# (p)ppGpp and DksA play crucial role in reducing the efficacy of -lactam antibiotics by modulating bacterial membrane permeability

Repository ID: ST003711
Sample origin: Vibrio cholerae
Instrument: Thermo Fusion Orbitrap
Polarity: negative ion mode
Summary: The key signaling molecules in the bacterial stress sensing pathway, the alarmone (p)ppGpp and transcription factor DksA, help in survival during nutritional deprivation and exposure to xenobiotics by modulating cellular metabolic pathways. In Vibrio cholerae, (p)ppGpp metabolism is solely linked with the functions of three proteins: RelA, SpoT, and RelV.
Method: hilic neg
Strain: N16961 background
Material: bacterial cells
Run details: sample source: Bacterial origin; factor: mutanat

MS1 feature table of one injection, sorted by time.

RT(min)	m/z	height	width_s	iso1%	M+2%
20.46	310.8513	1.6e4	97	-	-
20.46	116.9594	1.6e4	78	-	-
20.46	312.8488	8.6e3	78	-	-
20.46	566.7043	7.0e3	69	-	-
20.46	136.9414	6.0e3	82	-	-
20.46	116.9782	5.6e3	64	-	-
20.46	113.0355	4.8e3	34	-	-
20.49	160.9493	2.3e4	89	-	-
20.49	428.7916	9.1e3	78	-	-
20.49	466.7295	6.3e3	85	-	-
20.49	604.7254	6.1e3	44	-	-
20.49	616.6756	5.3e3	34	-	-
20.52	212.8741	1.6e4	105	-	-
20.52	402.7560	1.0e4	78	-	-
20.52	372.8126	9.9e3	82	-	-
20.52	212.9573	8.8e3	58	-	-
20.52	446.7452	6.4e3	94	-	-
20.52	492.7717	5.1e3	64	-	-
20.55	166.9836	5.4e4	73	-	-
20.55	348.7680	1.1e4	87	-	-
20.55	386.7814	8.2e3	80	-	-
20.55	458.7165	5.7e3	119	-	-
20.55	476.6876	5.2e3	20	-	-
20.55	108.0214	5.2e3	14	-	-
20.58	426.7940	8.1e3	113	-	-
20.58	520.6958	6.0e3	67	-	-
20.61	228.8481	3.4e4	97	-	-
20.61	474.6905	6.7e3	90	-	-
20.61	243.0063	5.0e3	41	-	-
20.61	588.7512	5.0e3	71	-	-
20.64	400.7578	1.2e4	94	-	-
20.64	312.7915	9.7e3	89	-	-
20.64	384.7839	9.0e3	80	-	-
20.64	108.0214	8.2e3	23	-	-
20.64	482.7036	7.8e3	90	-	-
20.64	498.7350	6.4e3	101	-	-
20.64	558.6336	6.4e3	94	-	-
20.64	500.7300	5.1e3	51	-	-
20.67	159.9652	2.0e4	122	-	-
20.67	442.7684	1.5e4	106	-	-
20.67	418.7240	1.3e4	103	-	-
20.67	518.6982	9.5e3	78	-	-
20.67	468.7270	6.3e3	97	-	-
20.70	230.8454	1.5e4	89	-	-
20.70	330.8147	1.2e4	97	-	-
20.70	274.8355	8.9e3	89	-	-
20.70	446.7635	7.0e3	80	-	-
20.70	576.6575	6.8e3	34	-	-
20.70	542.7250	5.6e3	71	-	-
20.70	121.0396	5.3e3	128	-	-
20.70	554.6103	5.0e3	12	-	-
20.73	144.1109	5.4e4	76	-	-
20.73	134.9255	4.4e4	129	-	-
20.73	344.7913	2.8e4	117	-	-
20.73	161.9445	1.5e4	126	-	-
20.73	372.7943	6.0e3	87	-	-
20.76	346.7887	2.4e4	121	-	-
20.76	328.8174	1.5e4	117	-	-
20.76	444.7658	1.4e4	101	-	-
20.76	74.9617	5.4e3	103	-	-
20.79	90.9357	1.8e4	112	-	-
20.79	92.9327	7.8e3	74	-	-
20.79	460.7139	7.4e3	62	-	-
20.79	118.9181	6.2e3	55	-	-
20.82	246.8142	4.3e4	113	-	-
20.82	302.7808	1.8e4	90	-	-
20.82	542.6596	7.9e3	50	-	-
20.82	444.7477	6.9e3	57	-	-
20.82	406.7446	6.5e3	73	-	-
20.82	476.6883	6.0e3	16	-	-
20.84	230.8403	1.8e4	110	-	-
20.84	286.8069	9.7e3	108	-	-
20.84	460.6564	7.2e3	64	-	-
20.84	516.7010	6.3e3	117	-	-
20.84	458.6591	5.2e3	58	-	-
20.87	418.7813	5.9e3	99	-	-
20.87	534.6464	4.9e3	53	-	-
20.90	136.9225	1.4e4	105	-	-
20.90	502.7243	7.2e3	76	-	-
20.90	360.7394	7.0e3	64	-	-
20.90	436.6694	5.3e3	73	-	-
20.93	404.7470	9.2e3	83	-	-
20.93	306.7755	5.2e3	73	-	-
20.96	592.6311	5.2e3	73	-	-
20.99	134.8945	5.1e4	46	-	-
20.99	248.8114	3.1e4	113	-	-
20.99	306.7702	1.6e4	76	-	-
20.99	346.7706	1.2e4	80	-	-
20.99	250.8091	8.2e3	103	-	-
20.99	420.7787	6.1e3	73	-	-
20.99	296.8175	4.9e3	58	-	-
21.02	324.7415	1.6e4	110	-	-
21.02	304.7729	1.3e4	92	-	-
21.02	169.8770	9.0e3	30	-	-
21.02	93.0092	5.9e3	39	-	-
21.05	420.7213	1.8e4	119	-	-
21.05	402.7494	7.3e3	76	-	-
21.05	349.7632	5.3e3	14	-	-
21.08	288.8041	8.1e3	105	-	-
21.11	436.7526	8.4e3	69	-	-
